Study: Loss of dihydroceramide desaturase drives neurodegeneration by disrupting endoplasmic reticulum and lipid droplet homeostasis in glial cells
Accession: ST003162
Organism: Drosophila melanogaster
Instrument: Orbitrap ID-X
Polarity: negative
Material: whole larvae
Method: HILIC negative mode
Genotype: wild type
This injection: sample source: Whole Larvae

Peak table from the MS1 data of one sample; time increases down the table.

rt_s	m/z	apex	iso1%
62	715.611	2.0e4	-
62	235.171	1.9e4	-
62	687.545	1.6e4	-
62	144.057	1.6e4	-
62	125.097	1.6e4	-
62	657.498	1.5e4	-
62	213.150	1.5e4	-
63	224.028	9.9e4	-
63	241.120	4.3e4	-
63	189.090	3.5e4	-
63	196.985	2.9e4	-
63	70.817	2.1e4	-
63	211.134	1.6e4	-
63	240.059	8.9e4	-
63	202.058	8.6e4	-
63	188.093	7.8e4	-
63	384.312	7.3e4	-
63	295.122	4.0e4	-
63	299.259	3.4e4	-
63	202.102	3.3e4	-
63	371.280	2.7e4	-
63	280.265	2.4e4	-
63	179.054	2.1e4	-
63	124.040	1.7e4	-
63	564.536	1.4e4	-
64	819.560	1.3e5	39
64	817.545	1.2e5	-
64	844.571	9.4e4	46
64	842.556	5.5e4	42
64	336.327	3.4e4	-
64	659.515	3.2e4	-
64	265.108	2.8e4	-
64	595.291	2.8e4	-
64	445.188	2.7e4	-
64	299.026	2.4e4	-
64	343.198	1.9e4	-
64	259.130	1.9e4	-
64	385.178	1.7e4	-
64	219.176	1.6e4	-
64	134.061	1.6e4	-
